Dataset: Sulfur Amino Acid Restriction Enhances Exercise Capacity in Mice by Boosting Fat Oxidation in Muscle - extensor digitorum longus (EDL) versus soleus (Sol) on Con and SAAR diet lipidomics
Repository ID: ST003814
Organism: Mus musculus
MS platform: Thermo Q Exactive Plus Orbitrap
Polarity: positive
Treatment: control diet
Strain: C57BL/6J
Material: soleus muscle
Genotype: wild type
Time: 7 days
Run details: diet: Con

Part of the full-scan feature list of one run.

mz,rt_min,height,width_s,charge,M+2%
860.676,17.47,1.3e6,19,1,27
964.780,17.47,1.3e6,18,1,29
608.633,17.47,1.1e6,13,1,-
908.781,17.47,9.6e5,24,-,-
574.461,17.47,8.6e5,29,1,-
699.603,17.47,5.5e5,120,-,-
998.837,17.47,4.7e5,11,-,-
568.566,17.47,4.6e5,21,-,-
882.718,17.47,4.6e5,18,1,-
768.669,17.47,4.6e5,13,-,-
707.192,17.47,4.6e5,8,-,-
834.683,17.47,4.0e5,7,-,-
948.821,17.49,1.7e6,13,1,20
883.699,17.49,1.5e6,14,1,-
832.701,17.49,1.3e6,21,1,-
956.790,17.49,1.1e6,15,1,-
748.789,17.49,7.8e5,10,1,-
670.541,17.49,3.6e5,8,-,-
843.707,17.51,1.1e6,13,1,-
591.496,17.51,5.9e5,18,-,-
795.626,17.51,3.9e5,14,-,-
786.639,17.51,3.4e5,10,-,-
737.748,17.54,2.0e6,11,1,15
960.821,17.54,2.0e6,18,1,-
916.759,17.54,1.6e6,14,1,-
751.764,17.54,9.8e5,10,-,-
672.626,17.54,6.9e5,7,-,-
264.268,17.54,5.5e5,8,-,-
723.732,17.54,5.5e5,8,-,-
583.565,17.54,5.4e5,8,-,-
501.430,17.54,4.3e5,6,-,-
313.273,17.54,3.5e5,10,-,-
778.534,17.56,2.8e6,8,1,-
752.519,17.56,2.6e6,8,1,-
744.613,17.56,2.0e6,14,1,-
827.711,17.56,1.5e6,17,1,17
788.751,17.56,4.6e5,113,-,-
684.613,17.58,2.7e6,6,-,-
802.691,17.58,2.6e6,13,1,14
724.488,17.58,2.0e6,8,1,-
623.368,17.58,1.9e6,8,1,-
590.493,17.58,1.3e6,25,-,-
814.690,17.58,1.1e6,11,-,-
580.602,17.58,1.0e6,20,1,-
816.706,17.58,1.0e6,8,1,-
808.702,17.58,8.7e5,38,1,-
794.686,17.58,6.7e5,15,1,-
463.450,17.58,6.5e5,8,-,-
760.645,17.58,6.1e5,10,-,-
341.304,17.58,5.4e5,11,-,-
737.482,17.58,5.1e5,7,-,-
511.243,17.58,4.4e5,7,-,-
343.054,17.58,4.1e5,6,-,-
738.504,17.58,3.5e5,6,-,-
712.644,17.61,3.6e6,8,1,-
607.565,17.61,2.6e6,8,1,-
858.717,17.61,2.3e6,18,1,-
551.503,17.61,1.6e6,10,1,-
934.800,17.61,1.3e6,21,-,-
717.613,17.61,1.1e6,198,-,-
563.575,17.61,9.4e5,18,1,-
989.856,17.61,8.5e5,11,-,-
634.650,17.61,8.2e5,11,1,-
728.640,17.61,7.5e5,10,-,-
908.734,17.61,7.1e5,15,1,-
841.691,17.61,5.2e5,21,1,-
698.628,17.61,5.1e5,7,-,-
887.730,17.61,4.8e5,7,-,-
630.596,17.61,3.7e5,6,-,-
925.688,17.61,3.7e5,11,-,-
974.837,17.63,2.7e6,11,1,-
986.837,17.63,2.4e6,17,1,-
824.654,17.63,1.5e6,10,1,23
870.726,17.63,1.2e6,14,-,-
818.734,17.63,9.5e5,71,-,-
812.733,17.63,9.4e5,10,1,-
661.537,17.63,9.4e5,10,1,-
866.744,17.63,8.7e5,11,1,-
613.570,17.63,6.0e5,8,-,-
976.816,17.63,4.7e5,25,1,-
668.618,17.65,1.7e6,13,1,-
588.477,17.65,1.6e6,18,-,-
680.480,17.65,1.2e6,92,-,-
952.759,17.65,1.1e6,35,1,-
932.826,17.65,5.2e5,14,1,-
928.796,17.65,3.7e5,7,-,-
820.701,17.65,3.7e5,26,-,-
854.746,17.67,2.8e6,14,-,-
549.487,17.67,1.2e6,14,1,-
810.718,17.67,1.0e6,14,1,-
723.623,17.70,1.9e6,10,1,-
954.774,17.70,1.6e6,36,1,-
867.706,17.70,9.8e5,18,1,-
682.027,17.70,7.1e5,10,-,-
821.722,17.70,5.1e5,13,-,-
824.697,17.70,4.1e5,8,-,-
967.794,17.70,3.5e5,8,-,-
800.758,17.70,3.4e5,116,-,-
577.518,17.72,3.3e6,10,1,-
687.551,17.72,2.7e6,10,1,-
